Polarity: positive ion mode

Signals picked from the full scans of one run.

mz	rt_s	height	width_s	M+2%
518.470	934	2.7e1	4	-
598.638	934	2.3e1	5	-
313.908	934	1.8e1	7	-
493.445	934	1.1e1	4	-
715.209	935	1.7e1	3	-
487.361	935	1.7e1	5	-
717.705	935	1.1e1	3	-
158.978	935	8.9e0	4	-
582.588	935	5.4e1	8	-
142.992	935	4.1e1	21	-
632.604	935	4.0e1	4	-
520.480	935	3.4e1	4	-
527.539	935	2.6e1	7	-
710.641	935	1.7e1	5	-
167.987	935	1.4e1	8	-
217.101	935	1.2e1	4	-
172.993	935	9.0e0	3	-
109.523	935	7.1e0	4	-
223.992	936	4.8e1	11	-
662.662	936	3.4e1	3	-
496.471	936	3.3e1	5	-
623.632	936	2.8e1	13	-
686.644	936	2.6e1	8	-
224.988	936	1.2e1	8	-
614.561	936	3.2e1	8	-
621.615	936	2.8e1	12	-
595.583	936	2.6e1	4	-
570.601	936	2.3e1	6	-
530.466	936	2.0e1	6	-
357.258	936	1.9e1	6	-
497.492	936	1.9e1	6	-
674.654	937	4.0e1	4	-
511.501	937	2.1e1	5	-
516.451	937	1.5e1	4	-
632.621	937	5.2e1	4	-
634.630	938	4.8e1	12	-
453.783	938	3.2e1	8	-
506.458	938	2.3e1	6	-
102.087	938	1.7e1	4	-
689.692	938	1.7e1	6	-
669.603	938	1.4e1	4	-
496.483	938	3.8e1	8	-
607.596	938	3.4e1	6	-
528.547	938	2.7e1	4	-
156.988	938	1.9e1	3	-
102.131	938	1.7e1	17	-
573.515	938	1.7e1	7	-
536.515	939	5.4e1	6	-
567.569	939	3.7e1	20	-
241.886	939	2.2e1	3	-
698.687	939	1.6e1	4	-
682.626	939	1.5e1	7	-
170.099	939	1.1e1	8	-
744.707	939	1.0e1	4	-
459.331	939	9.1e0	4	-
558.482	939	2.4e1	5	-
704.692	939	2.0e1	7	-
584.629	939	1.6e1	4	-
286.900	939	1.6e1	4	-
927.241	939	1.5e1	3	-
499.487	939	1.4e1	3	-
245.881	940	4.7e1	25	-
577.551	940	3.7e1	8	-
605.591	940	3.3e1	8	-
686.645	940	2.8e1	4	-
714.679	940	2.1e1	4	-
587.529	940	2.0e1	6	-
643.614	940	1.9e1	4	-
634.619	940	4.8e1	5	-
146.983	940	3.8e1	10	-
628.573	940	3.1e1	6	-
678.690	940	3.0e1	12	-
605.575	940	3.0e1	6	-
482.473	940	3.0e1	10	-
631.596	940	2.7e1	8	-
504.446	940	1.7e1	4	-
620.613	941	5.5e1	4	-
560.513	941	4.6e1	6	-
429.401	941	3.4e1	3	-
537.519	941	2.9e1	23	-
694.710	941	1.8e1	7	-
100.953	941	1.2e1	6	-
510.512	941	4.5e1	5	-
103.958	941	2.8e1	11	-
246.884	941	1.3e1	4	-
648.646	942	5.1e1	7	-
593.588	942	4.4e1	5	-
141.956	942	3.0e1	17	-
637.640	942	2.6e1	5	-
541.545	942	2.1e1	3	-
671.631	942	1.4e1	3	-
574.529	943	4.7e1	22	-
616.583	943	4.7e1	3	-
636.650	943	4.7e1	6	-
582.587	943	4.7e1	3	-
672.646	943	3.8e1	4	-
553.549	943	3.8e1	7	-
595.602	943	3.0e1	6	-
549.518	943	2.9e1	12	-
494.812	943	1.5e1	5	-
742.701	943	1.5e1	4	-
101.964	943	1.2e1	12	-
557.585	943	1.0e1	6	-
526.531	944	4.7e1	4	-
546.505	944	3.9e1	13	-
581.576	944	3.5e1	8	-
690.685	944	2.6e1	14	-
138.979	944	2.5e1	8	-
684.641	944	2.4e1	4	-
649.640	944	2.4e1	6	-
643.600	944	1.9e1	4	-
341.267	944	1.1e1	4	-
707.494	944	1.0e1	5	-
746.563	944	9.1e0	5	-
110.015	945	2.0e1	3	-
470.465	945	1.8e1	7	-
730.719	945	1.7e1	2	-
646.623	945	4.5e1	15	-
586.526	945	3.2e1	4	-
182.191	945	2.9e1	10	-
532.486	945	2.8e1	5	-
686.655	945	2.7e1	4	-
677.664	945	2.5e1	4	-
573.509	945	2.1e1	4	-
616.574	946	4.1e1	5	-
551.535	946	3.7e1	4	-
224.987	946	1.3e1	5	-
703.693	946	1.2e1	5	-
614.561	946	4.3e1	4	-
223.989	946	4.1e1	14	-
284.912	946	3.5e1	8	-
492.451	946	2.1e1	4	-
571.486	946	1.7e1	3	-
623.620	947	3.0e1	10	-
619.608	947	2.9e1	5	-
453.795	947	2.8e1	8	-
481.452	947	1.9e1	4	-
136.022	947	1.6e1	6	-
562.522	947	5.1e1	4	-
508.483	947	3.9e1	15	-
146.980	947	3.3e1	16	-
661.641	947	2.3e1	5	-
622.632	948	5.0e1	5	-
553.549	948	4.9e1	8	-
574.536	948	4.3e1	6	-
593.575	948	4.0e1	5	-
560.522	948	3.7e1	6	-
498.496	948	3.7e1	10	-
704.682	948	3.1e1	7	-
556.480	948	2.9e1	5	-
712.660	948	1.5e1	3	-
654.614	948	3.3e1	6	-
617.590	948	2.5e1	6	-
495.461	948	1.5e1	4	-
726.685	948	1.4e1	4	-
572.512	949	3.8e1	4	-
581.587	949	3.8e1	16	-
702.673	949	2.7e1	7	-
528.554	949	2.5e1	6	-
718.715	949	2.2e1	6	-
339.341	949	3.0e1	2	-
629.576	949	1.9e1	6	-
102.507	949	7.7e0	7	-
579.563	950	5.3e1	14	-
510.497	950	4.9e1	12	-
534.507	950	4.5e1	6	-
537.523	950	4.1e1	5	-
563.534	950	4.0e1	20	-
658.621	950	3.9e1	6	-
549.510	950	3.3e1	6	-
586.534	950	3.3e1	20	-
635.629	950	2.9e1	4	-
744.695	950	1.4e1	6	-
526.431	950	1.4e1	4	-
182.965	950	5.3e1	10	-
397.221	950	3.2e1	3	-
539.532	950	2.5e1	3	-
641.573	950	2.1e1	8	-
732.725	950	1.1e1	5	-
518.461	951	2.8e1	15	-
637.628	951	2.7e1	5	-
656.614	951	3.1e1	8	-
601.545	951	3.0e1	5	-
704.709	951	2.1e1	6	-
110.019	951	2.0e1	10	-
659.629	951	1.7e1	5	-
730.709	951	1.4e1	5	-
632.618	952	5.0e1	6	-
589.545	952	3.1e1	5	-
619.593	952	3.0e1	12	-
645.606	952	2.6e1	7	-
666.697	952	2.5e1	7	-
684.638	952	2.3e1	3	-
101.013	952	1.9e1	5	-
614.555	952	4.3e1	14	-
551.548	952	4.1e1	4	-
165.994	952	1.6e1	4	-
616.590	953	4.2e1	7	-
660.646	953	4.1e1	4	-
600.537	953	3.6e1	4	-
609.625	953	3.4e1	5	-
525.516	953	3.0e1	10	-
649.640	953	2.6e1	6	-
399.305	953	2.5e1	4	-
698.654	953	2.2e1	3	-
241.887	953	1.2e1	7	-
485.348	953	1.2e1	5	-
171.142	953	9.3e0	4	-
548.517	953	5.5e1	15	-
591.563	953	4.7e1	6	-
563.525	953	4.1e1	5	-
577.547	953	4.0e1	18	-
561.518	953	3.4e1	8	-
142.988	953	2.8e1	5	-
626.658	953	2.4e1	5	-
519.464	953	1.8e1	6	-
625.529	953	1.7e1	4	-
507.267	953	1.3e1	3	-
396.234	953	9.1e0	5	-
588.546	954	5.1e1	10	-
650.656	954	4.9e1	9	-
646.621	954	4.8e1	5	-
607.594	954	4.7e1	14	-
603.557	954	3.7e1	13	-
651.667	954	3.2e1	5	-
575.530	954	3.2e1	3	-
689.684	954	1.6e1	4	-
702.691	954	2.7e1	14	-
535.497	954	2.6e1	11	-
339.346	954	2.4e1	6	-
445.310	954	1.5e1	3	-
795.533	954	1.2e1	5	-
186.982	955	3.0e1	17	-
559.497	955	2.0e1	3	-
110.016	955	1.6e1	8	-
742.699	955	1.4e1	5	-
449.363	955	1.0e1	5	-
526.530	955	4.5e1	11	-
534.497	955	4.0e1	3	-
583.602	955	2.9e1	8	-
497.489	955	2.7e1	7	-
507.462	955	2.1e1	7	-
470.467	955	1.8e1	2	-
286.911	955	1.8e1	4	-
113.966	955	8.1e0	7	-
648.645	956	5.0e1	7	-
556.580	956	3.0e1	7	-
581.590	956	4.2e1	4	-
642.609	956	3.4e1	5	-
712.675	956	2.4e1	5	-
611.639	956	2.2e1	6	-
391.286	956	1.5e1	7	-
582.583	957	5.4e1	5	-
624.638	957	5.2e1	13	-
546.503	957	3.6e1	7	-
621.608	957	3.4e1	4	-
589.541	957	3.1e1	4	-
401.299	957	2.5e1	6	-
506.451	957	2.5e1	4	-
511.490	957	2.4e1	3	-
445.319	957	2.2e1	4	-
704.698	957	1.7e1	2	-
678.674	957	3.8e1	7	-
100.013	957	2.6e1	14	-
647.632	957	2.3e1	8	-
599.514	957	2.2e1	3	-
487.375	957	1.7e1	5	-
636.634	958	5.4e1	4	-
660.629	958	4.3e1	5	-
508.477	958	3.9e1	8	-
676.668	958	3.6e1	5	-
688.673	958	2.9e1	6	-
165.991	958	1.9e1	3	-
499.498	958	1.6e1	6	-
170.097	958	1.6e1	10	-
101.010	958	1.4e1	4	-
105.956	958	1.3e1	5	-
243.888	958	4.9e1	6	-
384.344	958	3.3e1	5	-
525.522	958	2.9e1	3	-
520.481	958	2.8e1	4	-
583.591	958	2.4e1	4	-
102.131	958	1.7e1	10	-
715.201	958	1.5e1	6	-
140.996	959	4.9e1	6	-
574.533	959	4.7e1	4	-
553.552	959	4.4e1	5	-
674.658	959	4.2e1	4	-
600.562	959	3.9e1	4	-
496.480	959	3.7e1	5	-
692.716	959	2.4e1	5	-
441.319	959	1.4e1	4	-
927.267	959	1.1e1	4	-
497.368	959	9.5e0	4	-
621.621	959	3.6e1	3	-
357.261	959	2.2e1	5	-
601.543	959	2.0e1	4	-
650.645	960	5.3e1	8	-
616.575	960	5.1e1	4	-
406.334	960	4.9e1	6	-
678.687	960	3.6e1	3	-
146.983	960	3.5e1	11	-
645.618	960	2.5e1	6	-
714.704	960	2.1e1	4	-
530.453	960	1.5e1	5	-
475.390	960	8.2e0	5	-
526.536	960	4.7e1	9	-
595.594	960	3.9e1	9	-
642.601	960	3.8e1	4	-
619.598	961	3.7e1	8	-
523.503	961	2.6e1	13	-
401.290	961	2.5e1	11	-
407.328	961	2.0e1	5	-
656.581	961	2.0e1	5	-
101.504	961	1.8e1	3	-
575.525	961	3.2e1	14	-
555.574	961	3.0e1	9	-
413.276	961	2.7e1	12	-
665.663	961	2.3e1	5	-
341.266	961	1.9e1	6	-
431.323	961	7.1e0	3	-
662.665	962	5.2e1	10	-
560.519	962	5.1e1	10	-
243.884	962	4.8e1	4	-
631.597	962	2.7e1	9	-
516.434	962	1.4e1	4	-
114.016	962	1.1e1	8	-
182.964	962	4.5e1	5	-
635.635	962	4.0e1	4	-
549.518	962	3.0e1	3	-
103.956	962	2.9e1	3	-
556.578	962	2.7e1	5	-
284.909	962	2.3e1	10	-
429.326	962	2.0e1	5	-
492.446	962	2.0e1	3	-
473.342	962	1.3e1	6	-
481.453	962	1.2e1	6	-
751.504	962	1.0e1	3	-
676.669	963	4.7e1	3	-
662.652	963	4.6e1	5	-
535.497	963	2.6e1	6	-
145.956	963	2.2e1	6	-
598.654	963	2.0e1	4	-
367.284	963	2.0e1	4	-
712.667	963	1.7e1	4	-
500.525	963	1.5e1	4	-
170.094	963	1.5e1	5	-
105.959	963	1.2e1	6	-
511.494	964	2.2e1	10	-
927.225	964	1.9e1	4	-
693.700	964	1.7e1	3	-
674.649	964	4.7e1	5	-
443.327	964	2.1e1	7	-
124.087	964	1.0e1	6	-
496.475	965	3.9e1	6	-
704.685	965	3.0e1	6	-
663.658	965	2.3e1	6	-
643.582	965	2.1e1	4	-
732.724	965	1.7e1	6	-
519.462	965	1.6e1	6	-
115.964	965	1.5e1	6	-
928.244	965	1.5e1	7	-
479.423	965	1.1e1	4	-
672.643	965	3.8e1	8	-
688.683	965	3.3e1	5	-
102.127	965	2.1e1	8	-
715.204	965	1.8e1	2	-
494.807	965	1.6e1	5	-
795.565	965	1.0e1	4	-
548.520	966	5.3e1	13	-
480.458	966	2.3e1	4	-
371.274	966	1.4e1	2	-
588.547	966	5.2e1	9	-
406.329	966	4.8e1	5	-
563.532	966	3.8e1	17	-
628.571	966	3.7e1	13	-
583.595	966	3.4e1	5	-
690.676	966	3.3e1	7	-
601.546	966	3.1e1	7	-
384.344	966	2.3e1	8	-
644.602	967	4.4e1	18	-
512.522	967	3.9e1	13	-
573.512	967	2.4e1	6	-
682.607	967	2.2e1	4	-
484.487	967	1.7e1	4	-
102.131	967	1.3e1	4	-
243.885	967	4.7e1	7	-
633.611	967	3.3e1	13	-
339.350	967	2.4e1	5	-
635.625	968	3.6e1	7	-
508.486	968	3.3e1	9	-
716.702	968	2.2e1	5	-
521.474	968	1.7e1	4	-
715.191	968	1.7e1	2	-
105.953	968	1.2e1	13	-
574.532	968	5.1e1	11	-
182.965	968	4.1e1	5	-
587.523	968	3.3e1	8	-
645.615	968	3.1e1	5	-
718.724	968	2.0e1	4	-
